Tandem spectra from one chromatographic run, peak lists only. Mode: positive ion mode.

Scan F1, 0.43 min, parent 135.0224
| m/e | Relative intensity |
| :-: | :-: |
| 51.939 | 0.02 |
| 53.938 | 0.21 |
| 55.026 | 0.07 |
| 55.934 | 1.00 |
| 60.985 | 0.33 |
| 65.012 | 0.07 |
| 77.012 | 0.03 |
| 81.937 | 0.03 |

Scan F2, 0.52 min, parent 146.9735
| m/e | Relative intensity |
| :-: | :-: |
| 51.021 | 0.20 |
| 52.938 | 0.15 |
| 53.937 | 0.16 |
| 55.932 | 1.00 |
| 56.943 | 0.24 |
| 60.987 | 0.13 |
| 61.944 | 0.15 |
| 66.037 | 0.13 |
| 72.940 | 0.52 |
| 93.028 | 0.21 |

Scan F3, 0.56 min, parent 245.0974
| m/e | Relative intensity |
| :-: | :-: |
| 53.937 | 0.09 |
| 55.932 | 0.59 |
| 57.938 | 0.12 |
| 70.065 | 1.00 |
| 70.087 | 0.04 |
| 71.954 | 0.33 |
| 72.938 | 0.22 |
| 92.901 | 0.59 |

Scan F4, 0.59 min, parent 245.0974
| m/e | Relative intensity |
| :-: | :-: |
| 55.933 | 0.25 |
| 60.986 | 0.28 |
| 63.941 | 0.53 |
| 69.042 | 0.38 |
| 70.064 | 1.00 |
| 72.936 | 0.58 |
| 88.974 | 0.22 |
| 92.901 | 0.30 |
| 98.969 | 0.20 |
| 117.972 | 0.89 |

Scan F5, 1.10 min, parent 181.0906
| m/e | Relative intensity |
| :-: | :-: |
| 50.009 | 0.53 |
| 51.017 | 1.00 |
| 52.023 | 0.46 |
| 55.010 | 0.23 |
| 63.015 | 0.42 |
| 65.031 | 0.25 |
| 67.042 | 0.15 |
| 77.030 | 0.57 |
| 89.028 | 0.19 |
| 91.041 | 0.29 |

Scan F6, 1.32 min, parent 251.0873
| m/e | Relative intensity |
| :-: | :-: |
| 55.932 | 0.39 |
| 65.040 | 0.05 |
| 77.034 | 0.71 |
| 94.065 | 0.36 |
| 103.042 | 0.47 |
| 162.927 | 1.00 |

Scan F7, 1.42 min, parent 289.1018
| m/e | Relative intensity |
| :-: | :-: |
| 55.047 | 0.31 |
| 77.029 | 0.60 |
| 106.053 | 0.61 |
| 110.045 | 0.22 |
| 126.945 | 0.72 |
| 128.047 | 1.00 |
| 166.043 | 0.39 |
| 167.055 | 0.44 |
| 218.065 | 0.25 |
| 255.061 | 0.36 |

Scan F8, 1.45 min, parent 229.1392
| m/e | Relative intensity |
| :-: | :-: |
| 51.021 | 0.29 |
| 53.937 | 0.08 |
| 56.963 | 1.00 |
| 66.982 | 0.26 |
| 77.036 | 0.39 |
| 97.967 | 0.03 |
| 117.066 | 0.43 |
| 152.059 | 0.23 |
| 154.059 | 0.23 |

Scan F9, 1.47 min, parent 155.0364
| m/e | Relative intensity |
| :-: | :-: |
| 53.975 | 0.99 |
| 55.934 | 1.00 |
| 56.963 | 0.44 |
| 57.935 | 0.53 |
| 66.010 | 0.27 |
| 75.021 | 0.32 |
| 77.040 | 0.31 |
| 78.050 | 0.19 |
| 80.972 | 0.61 |
| 99.016 | 0.21 |

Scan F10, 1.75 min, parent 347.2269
| m/e | Relative intensity |
| :-: | :-: |
| 56.047 | 1.00 |
| 81.067 | 0.24 |
| 91.051 | 0.20 |
| 95.067 | 0.42 |
| 121.053 | 0.45 |
| 122.082 | 0.18 |
| 166.045 | 0.35 |
| 167.075 | 0.40 |
| 173.003 | 0.46 |
| 250.930 | 0.27 |

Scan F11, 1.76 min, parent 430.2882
| m/e | Relative intensity |
| :-: | :-: |
| 55.054 | 0.81 |
| 72.079 | 0.52 |
| 115.050 | 0.25 |
| 127.050 | 0.37 |
| 131.088 | 0.59 |
| 145.054 | 1.00 |
| 186.044 | 0.58 |
| 189.812 | 0.57 |
| 272.107 | 0.48 |
| 308.091 | 0.25 |

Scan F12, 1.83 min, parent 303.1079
| m/e | Relative intensity |
| :-: | :-: |
| 54.986 | 1.00 |
| 56.963 | 0.50 |
| 68.963 | 0.12 |
| 80.939 | 0.12 |
| 81.004 | 0.10 |
| 82.980 | 0.28 |
| 84.957 | 0.10 |
| 97.966 | 0.17 |
| 107.012 | 0.15 |
| 125.037 | 0.18 |

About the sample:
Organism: Antarctic bacteria
Mass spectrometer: Agilent QTOF
This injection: medium: CGA
Dataset: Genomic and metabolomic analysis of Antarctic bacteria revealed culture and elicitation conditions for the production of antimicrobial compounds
